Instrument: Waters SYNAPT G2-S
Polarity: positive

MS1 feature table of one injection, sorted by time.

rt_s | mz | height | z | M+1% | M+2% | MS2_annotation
511 | 413.9990 | 3.3e4 | - | - | - |
511 | 288.9853 | 2.1e4 | - | - | - |
515 | 276.1438 | 1.4e5 | 1 | 13 | 4 | C12H22NO6+
515 | 402.1253 | 1.4e5 | 1 | 17 | 9 |
515 | 773.0744 | 1.2e5 | 1 | 18 | 28 |
515 | 258.1332 | 6.9e4 | 1 | 13 | - |
515 | 186.0874 | 5.2e4 | - | - | - |
515 | 230.1386 | 4.7e4 | 1 | 13 | - |
515 | 174.1238 | 2.2e4 | - | - | - |
515 | 241.0793 | 1.7e4 | - | - | - |
515 | 469.0498 | 1.5e4 | - | - | - |
515 | 811.0289 | 1.5e4 | 1 | 19 | 33 |
515 | 552.2362 | 1.5e4 | 1 | 49 | - |
515 | 789.0431 | 1.4e4 | - | - | - |
515 | 332.1103 | 1.4e4 | - | - | - |
515 | 163.9775 | 1.3e4 | - | - | - |
520 | 110.0714 | 7.9e4 | - | - | - |
520 | 156.0769 | 3.2e4 | - | - | - |
520 | 144.0656 | 2.3e4 | - | - | - |
520 | 302.2181 | 2.0e4 | - | - | - |
520 | 496.3371 | 1.9e4 | 1 | 27 | - |
520 | 316.1361 | 1.4e4 | - | - | - |
523 | 248.1491 | 1.3e6 | 1 | 10 | - |
523 | 234.1487 | 9.3e4 | - | - | - |
523 | 189.0758 | 5.4e4 | - | - | - |
523 | 348.1691 | 4.5e4 | - | - | - |
523 | 460.1673 | 3.3e4 | - | - | - |
523 | 389.1312 | 3.2e4 | - | - | - |
523 | 276.0899 | 3.0e4 | - | - | - |
523 | 294.1004 | 1.8e4 | - | - | - |
523 | 407.2276 | 1.8e4 | - | - | - |
523 | 624.2920 | 1.3e4 | 1 | 49 | - |
528 | 610.3574 | 1.5e5 | 1 | 35 | 20 |
528 | 203.0525 | 5.7e4 | - | - | - |
528 | 608.3419 | 4.5e4 | 1 | 37 | - |
528 | 379.1201 | 4.0e4 | - | - | - |
528 | 576.2339 | 2.6e4 | 1 | 35 | 23 |
528 | 201.0870 | 2.5e4 | - | - | - |
528 | 395.0938 | 2.4e4 | - | - | - |
528 | 183.0765 | 2.0e4 | - | - | - |
528 | 592.2082 | 1.9e4 | 1 | 33 | 29 |
528 | 263.0734 | 1.8e4 | - | - | - |
528 | 338.1815 | 1.3e4 | - | - | - |
532 | 380.0945 | 4.5e5 | 1 | 11 | 8 |
532 | 364.1208 | 3.3e5 | 1 | 13 | 3 | C12H23NNaO10+
532 | 262.1281 | 8.9e4 | - | - | - |
532 | 244.1175 | 5.0e4 | - | - | - |
532 | 202.0686 | 4.0e4 | - | - | - |
532 | 216.1229 | 3.7e4 | - | - | - |
532 | 277.0895 | 3.5e4 | - | - | - |
532 | 302.1207 | 3.0e4 | - | - | - |
532 | 143.0314 | 2.4e4 | - | - | - |
532 | 308.1962 | 2.3e4 | - | - | - |
532 | 375.2229 | 2.2e4 | 1 | 20 | - |
532 | 334.0924 | 1.8e4 | - | - | - |
532 | 505.2043 | 1.8e4 | - | - | - |
532 | 318.0941 | 1.7e4 | - | - | - |
532 | 342.1389 | 1.4e4 | - | - | - |
537 | 157.0972 | 4.6e4 | - | - | - |
537 | 204.1341 | 4.0e4 | 1 | 9 | - |
537 | 249.1343 | 1.7e4 | - | - | - |
541 | 280.1586 | 9.1e4 | - | - | - |
541 | 453.1422 | 6.4e4 | - | - | - |
541 | 275.0691 | 5.6e4 | - | - | - |
541 | 324.1482 | 3.2e4 | 1 | 20 | - |
545 | 186.1060 | 1.8e6 | 1 | 9 | 3 |
545 | 230.0958 | 7.8e5 | 1 | 10 | 4 | C9H16N3O2S+
545 | 457.1672 | 4.9e5 | 1 | 20 | - |
545 | 268.0515 | 3.4e5 | 1 | 9 | 10 |
545 | 127.0327 | 3.0e5 | - | - | - |
545 | 481.1647 | 1.5e5 | - | - | - |
545 | 495.1227 | 1.1e5 | 1 | 22 | - |
545 | 252.0775 | 1.0e5 | 1 | 10 | - |
545 | 184.0904 | 7.4e4 | - | - | - |
545 | 297.1442 | 5.8e4 | - | - | - |
545 | 164.9885 | 5.3e4 | - | - | - |
545 | 498.1404 | 5.3e4 | - | - | - |
545 | 479.1487 | 5.0e4 | 1 | 22 | - |
545 | 310.1151 | 4.3e4 | 1 | 17 | - |
545 | 398.0939 | 3.5e4 | - | - | - |
545 | 185.0965 | 2.9e4 | - | - | - |
545 | 180.9833 | 2.4e4 | - | - | - |
545 | 224.0618 | 1.7e4 | - | - | - |
545 | 354.1047 | 1.6e4 | - | - | - |
545 | 149.0142 | 1.4e4 | - | - | - |
545 | 413.1781 | 1.4e4 | - | - | - |
545 | 208.0879 | 1.3e4 | - | - | - |
550 | 176.1281 | 7.4e4 | 1 | 8 | - |
550 | 245.1606 | 3.5e4 | - | - | - |
553 | 344.2062 | 5.4e4 | - | - | - |
553 | 288.2025 | 4.2e4 | 1 | 9 | - |
553 | 239.1136 | 1.3e4 | - | - | - |
553 | 204.1419 | 1.3e4 | - | - | - |
558 | 160.0970 | 8.1e4 | 1 | 9 | - | C7H14NO3+
558 | 357.2489 | 4.4e4 | 1 | 18 | - |
558 | 355.2623 | 2.8e4 | 1 | 25 | - |
558 | 240.0955 | 1.4e4 | - | - | - |
558 | 758.2191 | 1.4e4 | 1 | 65 | 49 |
558 | 241.1544 | 1.3e4 | 1 | 15 | - |
562 | 417.2444 | 3.4e5 | - | - | - | C17H33N6O6+
